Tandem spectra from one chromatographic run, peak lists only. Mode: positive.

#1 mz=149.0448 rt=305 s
peak_mz	int
65.0391	107
73.0472	384
75.0266	163
91.0579	999
93.0368	444
105.0338	308
121.0288	643
121.0385	130
149.0448	595

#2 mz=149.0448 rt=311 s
peak_mz	int
65.0391	142
73.0474	314
75.0266	330
85.9425	111
91.0578	999
93.0369	357
93.0702	208
121.0283	385
121.0390	126
149.0447	520

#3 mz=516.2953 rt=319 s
peak_mz	int
57.0706	78
74.0970	999
105.8717	49
119.0858	120

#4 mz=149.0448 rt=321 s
peak_mz	int
65.0391	422
73.0473	634
75.0264	405
81.0703	177
91.0579	999
93.0366	521
121.0284	952
121.0387	285
149.0449	665

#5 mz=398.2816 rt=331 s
peak_mz	int
51.8977	66
57.0705	121
74.0969	999
90.0405	55
204.1500	60
224.9185	101

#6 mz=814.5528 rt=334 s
peak_mz	int
86.0968	999
102.0552	36
167.0814	36
185.0917	31
187.1439	126
195.0764	49
213.0869	126
215.1385	42
231.0973	30
312.2891	316
340.2845	245
469.3240	35
552.3624	51

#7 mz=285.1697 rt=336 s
peak_mz	int
153.0033	85
155.0189	214
171.0137	999
221.1021	58
237.0969	186

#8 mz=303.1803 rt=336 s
peak_mz	int
53.9550	52
153.0017	94
155.0182	181
171.0138	999
219.0846	68
221.1023	94
237.0980	355
303.1800	241

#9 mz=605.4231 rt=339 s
peak_mz	int
303.3242	115
338.0858	62
426.7208	61
473.0532	63
539.5793	63
605.4230	999

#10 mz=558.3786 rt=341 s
peak_mz	int
57.0705	117
74.0970	999
80.9754	43
133.1012	127
258.8753	41
291.0059	53
354.1465	52
379.0066	46
549.9862	45

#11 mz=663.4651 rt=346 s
peak_mz	int
86.0966	71
327.0764	52
328.7952	53
383.1400	99
439.2025	159
495.2635	225
551.3259	59
638.3001	43
663.4645	999

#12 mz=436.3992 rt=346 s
peak_mz	int
57.0705	109
67.0389	50
74.0970	999
126.0399	61
165.8858	58
303.3338	73

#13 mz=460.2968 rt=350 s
peak_mz	int
57.0705	117
74.0969	999
145.1236	54
218.9890	204
219.0153	174
275.0829	243
303.3376	87
331.1444	396
381.9224	64
387.2051	64

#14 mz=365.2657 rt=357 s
peak_mz	int
83.0108	141
170.8067	16
197.1638	18
253.1346	28
265.3028	17
303.3198	24
305.2450	124
309.1976	39
365.2654	999

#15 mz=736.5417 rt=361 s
peak_mz	int
57.0705	119
74.0970	999
218.7907	99
383.1398	32
439.2004	62
495.2652	110
551.3258	43
607.3931	37

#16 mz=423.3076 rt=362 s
peak_mz	int
57.0704	189
139.9085	60
215.0247	54
219.1319	346
249.9347	58
303.3314	128
363.2864	409
380.9646	57
423.3065	999

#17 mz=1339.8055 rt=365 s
peak_mz	int
445.2394	142
728.4249	102
754.4132	104
811.4620	253
823.4551	106
850.4724	132
922.5027	191
1095.5911	160
1261.7676	105
1279.7834	673
1291.7795	355
1309.7928	999
1321.7906	402
1339.8029	877

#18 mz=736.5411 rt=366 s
peak_mz	int
57.0705	141
74.0969	999
303.3111	37
303.3459	44
327.0794	37
439.2015	49
495.2642	103
551.3237	69
607.3848	39

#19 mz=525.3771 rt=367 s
peak_mz	int
74.0968	76
159.0642	60
219.7551	48
366.2719	70
367.2719	73
383.3048	74
405.2872	105
446.9173	53
464.3037	112
465.3092	551
525.3728	999

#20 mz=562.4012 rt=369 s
peak_mz	int
57.0705	120
74.0969	999
321.1242	66
377.1866	91
433.2497	204
489.3126	124

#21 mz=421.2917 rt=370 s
peak_mz	int
82.0545	57
83.0570	53
153.0508	59
197.0419	185
265.1779	328
303.3230	126
309.1661	430
309.2002	79
365.2569	94
421.2887	999

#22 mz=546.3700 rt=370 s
peak_mz	int
57.0705	110
74.0969	999
219.1066	122
263.0465	40
303.3360	31
305.0923	46
361.1565	69
417.2161	120
473.2805	49

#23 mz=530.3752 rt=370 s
peak_mz	int
57.0705	112
74.0969	999
289.0971	33
345.1612	117
401.2232	313
457.2854	68

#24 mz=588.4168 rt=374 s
peak_mz	int
57.0705	116
74.0969	999
291.0773	37
347.1399	57
403.2025	121
459.2650	59

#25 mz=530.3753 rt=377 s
peak_mz	int
57.0706	116
74.0970	999
111.0921	49
224.8377	47
345.1614	125
401.2156	87
401.2622	131
457.2846	708
520.7053	37

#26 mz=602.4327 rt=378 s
peak_mz	int
57.0704	99
74.0969	999
305.0935	37
361.1558	95
417.2177	203
473.2794	122
529.3416	34

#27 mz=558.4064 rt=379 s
peak_mz	int
57.0705	118
74.0969	999
317.1301	59
373.1916	93
429.2541	205
485.3166	75

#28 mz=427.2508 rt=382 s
peak_mz	int
197.0113	210
198.9906	201
213.0063	374
214.9854	566
229.0012	999
230.9811	91
232.9960	310
247.0116	333
248.9908	122
265.0734	250
279.0889	99
281.0690	233
297.0640	188
427.2507	583

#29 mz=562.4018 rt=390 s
peak_mz	int
57.0705	136
74.0970	999
377.1853	116
433.2490	266
489.3103	160

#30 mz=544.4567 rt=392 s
peak_mz	int
57.0704	137
59.0497	165
72.9470	63
74.0970	999
83.0052	52
219.8400	69
221.1568	161
282.9939	59
482.9881	62
516.2317	60

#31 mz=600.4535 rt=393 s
peak_mz	int
57.0705	155
74.0970	999
218.7705	61
303.1137	45
359.1765	168
415.2389	314
471.3018	529
527.3649	171

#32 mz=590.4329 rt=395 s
peak_mz	int
57.0705	148
74.0969	999
218.9575	72
251.0463	75
307.1086	103
363.1709	208
419.2332	66

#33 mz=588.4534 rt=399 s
peak_mz	int
57.0705	145
74.0969	999
291.1137	127
347.1763	219
403.2388	410
459.3016	168
515.3624	47

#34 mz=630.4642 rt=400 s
peak_mz	int
57.0704	100
70.9019	55
74.0970	706
89.0903	56
99.0807	999
163.1632	53
224.9425	105
345.9910	63

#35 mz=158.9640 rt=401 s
peak_mz	int
66.0343	111
90.9770	999

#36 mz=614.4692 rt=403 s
peak_mz	int
57.0704	143
74.0969	999
90.9761	43
120.0196	39
223.9985	47
224.0219	89
373.1918	152
429.2550	307
485.3169	540
541.3782	160

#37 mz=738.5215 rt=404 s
peak_mz	int
57.0706	182
74.0970	999
104.0846	33
224.9356	44
229.0661	34
367.1070	55
411.9062	31
423.1709	129
479.2338	221
535.2976	282
591.3596	215
647.4232	492
683.1815	34

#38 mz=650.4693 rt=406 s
peak_mz	int
57.0706	121
74.0969	999
119.0863	109
176.1141	44
224.9355	101
280.2223	52
353.1304	189
409.1910	381
465.2542	793
521.3167	383
577.3809	107

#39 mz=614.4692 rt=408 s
peak_mz	int
57.0706	177
74.0970	882
122.1359	32
222.2307	74
309.9087	37
317.1301	173
373.1918	377
429.1908	50
429.2551	999
485.3168	432
541.3771	141

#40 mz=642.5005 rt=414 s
peak_mz	int
57.0705	112
74.0969	999
121.9716	53
224.9216	86
401.2205	165
457.2856	267
513.3471	456
569.4089	167
579.2097	61

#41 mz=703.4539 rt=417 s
peak_mz	int
74.0972	24
84.0508	18
90.9771	76
106.8587	20
158.9640	41
226.9519	120
303.3358	54
703.4525	999

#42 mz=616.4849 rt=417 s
peak_mz	int
57.0705	183
74.0969	999
98.9190	54
224.9463	63
229.8832	52
319.1451	84
375.2073	290
431.2705	658
487.3345	232
515.3149	50
517.9516	64
538.6809	50
543.3946	69

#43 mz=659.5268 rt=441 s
peak_mz	int
57.0705	110
74.0969	528
282.1612	47
303.3374	33
306.1247	139
362.1875	274
418.2498	504
474.3124	999
530.3745	441
586.4366	229

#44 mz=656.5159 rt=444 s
peak_mz	int
57.0705	138
74.0969	851
224.9167	52
246.8194	31
282.2094	33
347.7743	36
359.1784	155
378.6770	32
415.2393	402
471.3010	999
527.3648	400
583.4216	162

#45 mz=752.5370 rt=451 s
peak_mz	int
57.0394	52
57.0705	172
74.0970	999
149.0957	90
201.9438	46
224.9171	65
264.2335	41
303.3154	40
381.2693	44
455.1985	112
511.2604	105
551.9870	43
634.2269	49
682.8809	50

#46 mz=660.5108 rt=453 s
peak_mz	int
57.0705	144
74.0969	999
251.0463	109
303.3163	36
307.1086	130
363.1711	239
419.2343	85

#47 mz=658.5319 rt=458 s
peak_mz	int
57.0703	122
74.0970	999
224.9203	120
361.1906	149
417.2537	262
473.3166	548
529.3785	260
554.1163	63

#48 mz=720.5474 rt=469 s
peak_mz	int
57.0706	133
74.0969	999
303.3126	58
303.3472	40
385.2260	96
423.2074	128
479.2709	328
535.3334	979
591.3967	415
647.4581	144

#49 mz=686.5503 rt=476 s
peak_mz	int
57.0705	369
74.0970	999
149.0957	37
222.2171	74
265.0382	34
277.0860	77
295.1670	39
333.1467	105
389.2106	124
408.3027	38
445.2707	83
642.8943	32

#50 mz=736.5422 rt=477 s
peak_mz	int
57.0705	151
74.0970	999
158.9641	42
224.9174	43
226.9494	40
383.1433	51
439.2005	70
495.2641	110
551.3250	58
607.3845	62

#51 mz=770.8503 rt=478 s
peak_mz	int
90.9771	632
158.9640	591
219.2245	137
226.9512	999
294.9410	30
303.3270	40
362.9250	86

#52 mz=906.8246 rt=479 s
peak_mz	int
90.9770	459
158.9640	470
226.9253	36
226.9512	999
294.9372	41
303.3295	68
362.9258	177
430.9122	74

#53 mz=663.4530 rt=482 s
peak_mz	int
55.0285	52
55.0312	31
57.0704	241
224.9191	51
251.0459	38
327.0773	342
383.1403	464
415.9469	30
439.2028	641
495.1819	38
495.2648	999
551.3262	330
607.3876	76

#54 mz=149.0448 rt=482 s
peak_mz	int
91.0578	999
93.0366	386
121.0282	384
149.0447	459

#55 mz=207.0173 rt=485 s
peak_mz	int
115.9643	999
116.9722	103
124.0867	38
133.9746	548
156.9901	38
165.1133	78
165.9906	37
184.0013	157

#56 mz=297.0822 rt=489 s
peak_mz	int
80.9482	348
82.9452	177
90.9768	227
91.0578	306
220.0546	296
220.0812	198
266.9984	429
281.0525	183
283.0299	999

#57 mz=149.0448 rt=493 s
peak_mz	int
65.0391	232
73.0471	322
75.0266	299
80.9331	169
91.0578	999
93.0366	351
121.0283	481
121.9663	179
149.0447	719

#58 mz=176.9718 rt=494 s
peak_mz	int
56.9654	146
58.0658	158
59.0498	364
79.9557	60
131.0848	112
135.9256	91
146.9609	65
149.0117	298
149.0238	134
149.0950	73
153.9366	199
154.0286	999
159.1162	143
167.0229	65

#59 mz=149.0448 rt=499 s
peak_mz	int
65.0391	164
73.0472	443
91.0578	999
93.0368	492
115.9697	171
121.0283	438
121.0384	124
122.9780	117
149.0449	684

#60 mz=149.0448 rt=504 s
peak_mz	int
65.0391	138
73.0472	432
73.8874	106
75.0266	276
79.9490	142
91.0578	999
93.0367	491
113.9632	149
115.9700	271
121.0285	452
121.9660	161
136.0586	130
149.0442	645

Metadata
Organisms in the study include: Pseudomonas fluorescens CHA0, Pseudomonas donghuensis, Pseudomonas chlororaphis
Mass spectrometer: Q Exactive HF
Preparation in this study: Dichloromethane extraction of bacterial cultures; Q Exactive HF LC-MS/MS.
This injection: extract: dichloromethane
Project: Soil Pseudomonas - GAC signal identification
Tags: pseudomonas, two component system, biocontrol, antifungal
